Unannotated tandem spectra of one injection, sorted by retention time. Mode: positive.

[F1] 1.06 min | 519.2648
517.2349/47
468.1932/77
402.0751/42
396.0145/42
365.1385/40
359.1427/49
348.1063/42
337.0943/64
315.1227/40
206.0996/157
205.0968/999
205.0544/45
190.0825/55
189.0755/91
188.1072/47
188.0700/822
179.0646/42
175.0435/51
171.0655/40
170.0581/47
167.1332/47
160.0994/51
159.1148/57
159.0922/153
148.0729/55
147.0620/53
146.0597/472
145.0746/34
144.0796/121
143.0726/104
142.0696/51
141.0290/55
132.0795/117
118.0641/174
117.0669/42
116.0731/57

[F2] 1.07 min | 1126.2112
966.0525/66
935.6378/73
924.0362/86
923.0243/105
922.0064/508
837.4388/73
812.1618/66
718.0779/66
672.6503/73
655.9708/69
607.3505/66
595.5171/79
565.9738/89
558.6973/92
426.0059/63
423.0442/73
413.1373/66
411.0346/89
409.0217/73
276.1296/76
222.2579/63
206.0979/218
205.0977/999
191.0719/96
190.0729/142
189.0733/208
188.0694/752
170.0659/82
169.0355/82
159.0881/96
147.0610/63
146.0560/204
144.0782/79
124.8369/82
119.0652/73
118.0671/76

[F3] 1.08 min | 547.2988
526.9974/28
499.2000/30
447.1661/26
389.0583/26
366.1414/30
365.1417/38
338.1034/54
337.1061/446
336.9502/26
284.0386/31
282.9808/33
243.0160/26
236.0802/26
207.1038/26
206.0995/227
205.1321/54
205.0967/999
191.0775/27
189.0723/93
188.0711/971
182.0971/28
170.0599/26
163.0784/27
159.0915/52
147.0664/45
146.0603/170
146.0213/27
145.0852/36
144.0790/54
143.0741/27
132.0815/27
119.0653/27
118.0635/69
118.0457/26
117.0568/78
115.0536/27

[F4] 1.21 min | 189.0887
179.9436/21
173.0213/21
171.0621/34
170.0597/60
167.0818/20
160.0708/32
159.0295/19
157.0799/26
155.0630/24
154.9442/22
153.0543/18
151.0221/19
148.0608/18
147.0623/67
146.0602/999
145.0845/53
144.0805/271
143.0716/124
142.0650/225
142.0272/18
141.0566/41
140.0479/19
139.9850/24
136.9600/19
128.0506/21
123.1147/18
121.1001/19
119.0667/30
118.0641/226
117.0565/118
116.0590/84
115.0544/343
102.0307/22
92.0571/34
91.0542/65
89.0382/19

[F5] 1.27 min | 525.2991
523.3616/33
523.1398/23
482.1086/35
481.1182/37
470.0918/33
404.1468/37
399.0231/37
367.1421/96
366.1391/231
365.1353/999
343.1607/44
338.1172/26
337.1046/161
333.0056/35
331.0746/33
319.0844/39
300.1455/30
299.0728/33
293.0010/40
274.9613/33
253.1204/33
243.0748/35
213.1121/47
212.1178/39
211.0969/33
209.0768/33
205.1014/33
188.0744/46
139.0574/33
106.1256/46
105.0327/37
100.1139/33

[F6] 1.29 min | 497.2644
495.2232/73
487.0104/81
407.0739/81
401.0711/96
379.2347/93
365.1341/235
362.9696/73
339.1016/66
338.1884/73
338.1047/359
337.1043/999
262.1158/77
261.1061/62
254.0544/81
245.1094/77
245.0782/85
227.0796/89
205.0913/85
183.1018/54
168.0779/108
162.9242/93
160.9937/96
159.0345/89

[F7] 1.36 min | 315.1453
289.0767/28
286.1231/28
283.0643/35
273.0204/31
258.9900/29
253.1394/39
213.0106/38
206.0920/31
187.0398/34
177.0960/29
163.0714/39
157.0836/69
156.0748/29
150.0629/115
149.0593/999
143.1192/29
118.0866/28
106.0375/38
105.0335/233

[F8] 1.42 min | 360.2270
358.1639/63
343.0762/48
341.1726/50
313.1425/46
292.0864/48
281.0610/52
280.0819/52
269.0593/50
245.0581/44
217.0749/48
215.0449/41
199.0604/39
178.9956/41
173.0345/50
171.0630/44
164.0780/150
163.0757/999
155.0706/41
144.0794/44
139.9992/57
106.0377/44
105.0335/411
101.0571/54

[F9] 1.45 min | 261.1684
250.9833/92
246.0688/92
245.0891/285
244.1180/310
241.0176/92
227.0632/92
217.0793/105
204.1555/92
203.0810/126
201.0354/101
199.0614/122
198.1127/399
197.1238/92
190.9866/88
189.1638/92
187.0886/130
183.1097/97
180.0929/113
171.9950/97
170.1150/92
160.1044/88
159.0913/134
155.1248/92
152.9681/88
143.1086/134
135.0240/126
133.1051/109
132.1007/999
130.0503/172
126.9818/97
125.0999/101
117.0561/101
116.0730/88
115.0535/92
111.0457/101
97.1031/109

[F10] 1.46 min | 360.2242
344.2589/50
273.1279/46
269.9826/50
265.1047/40
262.1064/48
261.1628/42
260.2744/40
257.0927/61
243.1397/44
235.0821/40
232.0830/48
219.0269/52
203.1257/40
199.0561/46
187.0967/40
164.0783/127
163.0756/999
158.0831/50
155.0679/69
150.9877/38
149.0202/38
145.0665/48
106.0368/73
105.0329/299
98.0556/46
85.9452/40

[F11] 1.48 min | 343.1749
341.1636/40
325.1970/42
306.2010/31
297.0373/36
224.1142/34
201.1020/34
185.1033/40
183.9097/34
183.1017/323
182.0755/32
181.0467/58
179.0273/32
165.0833/40
164.0786/139
163.0751/999
149.0567/31
136.0749/34
126.0505/37
123.0816/40
116.0730/31
106.0365/34
105.0694/39
105.0343/339

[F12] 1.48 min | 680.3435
637.3454/38
616.1278/42
607.8943/44
599.1125/44
473.0626/38
412.0387/57
366.1390/317
365.1346/999
364.6608/38
339.1114/34
338.1044/151
337.1689/40
337.1032/506
336.9828/40
322.2708/42
310.9227/46
277.0190/48
185.9889/42

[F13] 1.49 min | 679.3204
612.4817/42
567.1599/42
545.5516/55
420.9858/42
407.1060/46
394.1177/48
367.1495/42
366.1400/301
365.7743/62
365.1358/999
341.1381/42
339.1179/114
338.1067/154
337.1052/359
334.9896/42
321.0586/46
307.0506/42
305.0611/51
301.0704/44
193.1138/44

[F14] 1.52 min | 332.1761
330.1889/47
318.0766/43
313.2233/52
304.8596/43
274.9877/49
273.0361/45
269.0624/47
264.8719/52
257.2396/49
247.0430/41
243.1399/45
237.0832/47
234.9725/47
219.1036/43
215.0763/37
194.0875/60
192.9535/56
189.1174/43
186.0730/41
164.0758/43
151.0660/41
151.0343/41
150.0624/176
149.0604/999
148.9403/54
119.0435/58
109.0249/52
106.0335/41
105.0331/322
94.9039/41
77.0358/60

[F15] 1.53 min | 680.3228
582.9448/27
570.6021/27
543.1436/25
517.9717/27
490.0612/31
487.4927/29
462.0784/26
454.5363/30
453.9812/33
451.2783/25
431.0184/29
422.0508/29
367.2088/27
367.1420/33
366.1362/182
365.1355/999
364.1483/31
339.1246/25
338.1065/159
337.1060/423
336.7491/27
317.0348/27
311.9260/25
307.9847/31
307.0120/30
291.0879/27
252.9779/29
246.0594/26
244.1110/34
243.0932/26
197.0094/33
196.9898/30
178.9947/30

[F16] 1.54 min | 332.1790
330.1887/38
316.1292/45
313.2054/42
313.1004/38
312.8853/40
297.2119/36
293.0552/42
292.0758/38
272.8716/38
271.1010/45
227.1813/36
193.0777/40
187.1076/44
179.0698/38
170.0968/36
160.9986/36
150.0620/195
149.0593/999
139.9849/38
130.0663/55
125.0546/40
106.0357/40
105.0346/150

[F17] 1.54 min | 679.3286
619.8245/27
616.1902/30
597.5513/23
584.0158/23
577.2608/29
575.2992/30
571.5096/30
558.0768/23
536.5793/35
532.0572/29
485.9620/34
450.1387/24
447.1109/33
445.4771/30
443.0466/27
412.1799/24
380.8933/23
367.1465/80
366.1393/267
365.9108/33
365.2380/32
365.1364/999
339.1147/24
338.1062/106
337.1053/435
293.1744/23
243.0994/26
235.1096/26
219.0968/29
149.0542/24

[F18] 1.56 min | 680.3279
638.3647/22
575.3041/23
568.7516/25
562.2413/22
553.4368/20
550.5687/22
549.2586/20
546.6198/28
542.9770/28
488.0242/24
478.7399/20
475.8298/24
448.0533/25
428.1258/25
398.1497/22
390.0940/23
368.8959/14
367.1443/38
366.1382/218
365.2419/14
365.1366/999
365.0590/20
345.0045/22
339.1040/17
338.1098/122
337.1653/27
337.1042/654
337.0558/20
323.9147/23
312.0982/20
265.9601/22
253.0728/19
249.1755/19
239.9694/22
239.1201/23
166.0887/23

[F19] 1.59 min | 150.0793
139.0550/206
138.0510/134
134.9420/117
130.0006/134
127.0500/128
126.0482/184
113.9636/139
105.0754/117
105.0324/999

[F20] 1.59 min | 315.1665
313.1985/60
304.1240/48
301.1495/56
295.2000/38
290.0983/38
273.0852/38
241.0485/44
226.1337/44
215.9776/42
214.9532/40
212.0916/38
201.0098/32
177.0430/48
163.0713/38
150.0625/209
149.0589/999
106.0365/80
105.0326/357

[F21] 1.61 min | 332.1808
313.0120/59
293.0314/53
287.0770/39
285.1921/62
284.1221/53
272.1529/59
245.9596/59
237.1075/53
199.1836/59
197.1266/59
174.0951/56
150.0621/214
149.0594/999
148.0873/59
115.0770/87
105.0327/355

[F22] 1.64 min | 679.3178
677.6614/23
676.6268/26
665.0765/23
612.5703/27
604.6589/31
602.0120/24
589.0577/23
567.8799/21
538.2161/23
536.0090/21
517.9316/29
514.0657/21
513.0835/21
510.5511/24
506.0061/21
504.1250/23
485.1213/23
383.1009/28
368.1508/21
367.1401/58
366.1396/292
365.1346/999
364.1980/21
359.6592/29
339.1105/39
338.1080/144
337.1050/631
261.9582/28
259.1181/22
181.0522/24
164.0810/28
110.0675/21

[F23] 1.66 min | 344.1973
333.0455/63
326.1766/57
321.1013/57
311.2138/55
304.1693/68
294.8587/68
225.1065/55
210.1562/85
209.0567/60
171.0395/77
169.0484/52
164.0793/260
163.0744/999
107.0329/63
106.0397/77
105.0335/602
103.9799/52
91.0564/68

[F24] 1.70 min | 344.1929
342.0895/45
329.2175/51
324.6700/43
307.1479/51
272.1004/43
261.0223/49
256.0927/43
192.0459/41
177.0562/37
164.0779/198
163.0752/999
162.1358/45
155.0802/53
149.0566/43
109.0663/57
107.0472/57
106.0363/124
105.0335/579

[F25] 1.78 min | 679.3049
677.7855/44
675.8200/38
637.3256/34
619.0580/31
581.2040/33
514.0610/33
508.5449/31
480.9875/34
478.0661/33
397.1429/31
390.9428/31
387.1898/39
378.9482/34
367.1364/39
366.1394/315
365.1350/999
344.1632/31
339.0914/34
338.1125/95
337.2510/30
337.1038/646
336.2242/39
206.1006/44
179.0034/31
164.0758/34
141.0645/33
105.0348/39

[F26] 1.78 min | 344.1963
342.1854/49
323.1317/59
315.0522/54
311.1823/51
219.0536/51
199.0659/51
187.1159/51
185.1061/54
185.0547/49
165.0771/64
164.0768/186
163.0747/999
139.0832/59
110.0691/51
107.0411/59
106.0376/72
105.0325/450

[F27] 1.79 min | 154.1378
143.0670/531
138.9989/446
135.0357/531
132.0421/574
127.0392/531
125.0215/404
125.0037/425
124.0275/446
119.0002/468
117.0713/446
112.1127/531
109.0997/553
109.0657/489
106.0356/510
98.0603/999
93.0690/489
79.9741/446

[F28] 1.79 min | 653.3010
639.5464/45
626.2819/43
594.3052/30
523.1437/32
519.0183/46
513.2953/35
489.0838/30
483.3103/32
474.1318/38
465.1699/32
453.1604/35
446.6786/37
436.0861/30
435.0985/35
425.1984/32
418.1150/30
395.0934/32
394.1732/30
385.9353/32
356.1913/35
341.1971/30
339.1071/126
338.1094/266
337.8318/25
337.1049/999
330.9555/45
310.0612/35
309.1656/35
269.1376/37
204.0167/33
201.0063/33
181.0282/33
176.0763/30
110.0696/35
106.0377/30

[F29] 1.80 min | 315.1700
313.1788/41
301.1361/39
291.0273/48
274.8857/39
270.1203/56
252.0399/50
244.0182/39
238.0425/39
229.1547/44
223.9984/39
222.8631/41
220.0789/44
215.0789/41
193.0863/39
185.0765/44
173.1313/44
158.9243/39
156.1395/39
150.0626/180
149.0593/999
145.0547/50
136.0699/48
116.0732/39
106.0382/56
105.0327/423
105.0002/44
98.9753/39

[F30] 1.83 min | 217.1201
214.0828/70
201.1501/83
193.0145/70
187.9955/64
183.1030/208
183.0642/70
181.0874/64
179.0076/116
174.1216/61
173.1078/135
170.1463/70
165.0932/98
162.1284/61
157.0501/80
156.1171/67
146.9911/64
145.0850/362
144.0798/999
143.0756/144
141.0504/61
139.0130/70
132.0832/67
129.0730/58
128.0518/64
127.0549/126
127.0033/74
125.0904/61
123.0729/74
118.0759/61
115.0527/61
113.0927/77
109.1018/58
105.0356/153
103.0535/77
102.0388/67
97.9908/58

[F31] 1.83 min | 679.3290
676.2391/20
676.1564/22
659.5252/21
631.9767/29
621.2914/26
616.2123/20
593.1473/23
584.3049/23
576.9225/25
576.5405/33
558.7541/21
526.5963/25
524.6135/21
472.5097/21
460.1621/23
439.2013/21
438.1228/21
437.0415/20
369.1358/21
367.3122/19
367.1501/64
366.1873/24
366.1391/280
365.3183/24
365.1351/999
365.0713/23
339.1065/23
338.1078/108
337.8596/20
337.1048/444
334.1060/21
285.1220/21
268.1111/24
235.1160/19
127.0369/19
110.0717/22

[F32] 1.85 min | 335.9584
334.0837/329
333.1843/287
331.9186/370
331.2883/520
331.1797/356
330.8433/424
325.1614/287
310.9108/315
280.7944/329
270.0712/301
258.1534/301
253.0936/301
252.1323/370
181.0549/301
181.0202/315
163.1528/356
160.1196/301
159.0547/301
150.0642/999
149.0602/424
145.0475/356
136.0704/329
127.0392/342
110.0696/287
102.0549/329

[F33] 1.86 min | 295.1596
293.0965/56
278.1005/128
277.7311/65
274.0688/51
272.1467/51
267.2686/56
259.1022/58
257.2505/51
253.0984/56
237.1140/53
235.1160/56
232.0956/87
215.1051/48
204.0990/53
199.1671/53
197.0138/48
191.1765/51
188.1182/63
186.0907/53
167.0878/169
166.0863/999
160.9913/48
149.0556/85
147.0008/68
141.0386/70
136.0751/298
130.0520/140
121.0817/56
120.0806/435
119.0459/48
117.0541/48
108.0845/65
107.9440/65
105.0356/73
103.0532/92
91.0558/73

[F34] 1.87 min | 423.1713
421.2471/89
404.2231/75
402.1830/86
384.1057/72
381.9927/110
328.0935/75
324.1262/86
292.0896/188
291.0848/999
282.0852/72
277.1185/75
266.0155/75
263.1277/86
261.1158/89
249.0804/130
225.0999/75
224.0997/75
223.0957/113
197.0766/75
189.0512/82
165.0558/137
161.0583/82
160.0869/75
153.0538/68
151.0955/86
151.0393/116
148.0803/82
147.0490/75
141.0433/82
140.0446/157
139.0388/250
131.0434/72
123.0437/376
111.0438/68
105.0715/75
93.0479/79

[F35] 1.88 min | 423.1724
421.2451/78
409.1868/62
408.8450/54
382.1715/52
378.8440/62
377.1432/59
331.0821/54
327.0895/54
305.0855/57
293.0922/92
292.0854/201
291.0860/999
291.0294/57
258.1110/59
249.0754/57
243.0873/52
231.1121/54
225.1091/170
223.0946/83
221.0766/71
215.0147/54
207.0596/57
166.0555/50
165.0550/90
160.9901/52
151.0368/95
148.0464/62
147.0435/166
143.0765/54
139.0375/339
137.0253/52
136.0739/52
130.0552/62
123.0443/144
120.0797/59
119.0543/52

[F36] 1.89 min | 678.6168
676.6218/28
675.6292/23
671.7743/30
650.8332/19
646.7464/19
645.7709/29
616.2173/21
592.4550/19
591.1443/20
582.7776/23
581.1661/21
578.9395/22
563.5862/21
556.6412/20
523.1619/20
501.2455/21
493.1978/21
469.6659/26
420.1257/22
418.5053/22
367.1447/46
366.1385/260
365.1365/999
363.0986/19
357.1187/19
351.8109/21
346.6724/22
339.0959/37
338.1087/105
337.1031/455
336.7569/20
322.0677/22
281.1490/19
150.0691/22
139.0387/22
113.0705/22

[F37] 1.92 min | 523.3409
520.7409/392
520.1785/392
511.1400/392
498.4940/375
487.5330/464
478.1273/375
475.0197/410
472.2159/464
458.0959/428
435.1339/749
432.7089/446
397.2065/392
388.8624/446
370.1871/482
365.1307/731
342.3990/517
337.1089/767
320.1332/428
315.0806/410
303.0902/642
277.1086/392
245.0441/375
229.0855/446
227.1578/410
226.1512/999
211.0479/375
203.1146/410
203.0296/392
201.0148/357
199.1026/464
187.1133/410
183.1207/410
180.0985/357
161.0569/392
148.0609/410
129.1035/856

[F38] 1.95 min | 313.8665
312.1949/26
312.1540/35
311.1477/33
309.2039/41
295.0806/33
285.0748/38
279.1343/40
275.1624/38
261.0707/40
245.1622/33
240.0681/38
234.0835/46
233.1142/36
225.0184/31
219.1360/35
218.1042/50
215.1283/35
209.0682/35
198.0826/35
188.1044/36
184.1120/36
183.0910/38
181.0869/41
179.0726/33
169.1234/36
163.1146/41
159.0681/51
150.0625/165
149.0599/999
136.0750/36
135.0241/31
117.0756/35
106.0315/69
105.0335/190
102.0990/31
99.0445/31

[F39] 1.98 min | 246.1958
244.1112/184
234.0592/161
232.0196/154
227.1455/161
227.0916/154
227.0257/154
214.0274/154
213.0135/184
211.0651/192
202.1381/184
200.1904/192
199.1823/200
196.0563/169
192.0379/161
191.0060/154
187.0969/999
183.1879/154
181.0896/161
178.0392/177
171.1071/177
170.0879/246
165.0833/177
162.1005/161
152.0623/146
151.1125/161
151.0050/184
150.0439/169
144.1008/161
139.0387/169
137.0973/154
132.0809/200
115.0546/161
114.0917/277
114.0641/146
111.1191/161
110.0299/154

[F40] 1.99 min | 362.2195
360.2279/118
360.0928/77
345.1567/397
345.0954/81
327.0965/95
325.1039/77
315.0819/84
297.1779/73
264.0539/77
227.0935/99
223.0946/84
221.0887/92
213.1093/73
210.0237/99
199.0573/70
193.0392/81
188.0717/121
187.1051/88
183.1045/70
181.0493/220
177.0193/73
169.0588/70
164.0811/220
163.0755/999
162.0625/88
154.9616/92
146.0693/95
137.1369/77
123.0419/77
115.0877/107
112.9901/77
110.0716/99
110.0570/77
108.0225/70
106.0381/169
105.0334/356

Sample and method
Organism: Homo sapiens
MS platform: maXis
Material: skin swab
Dataset: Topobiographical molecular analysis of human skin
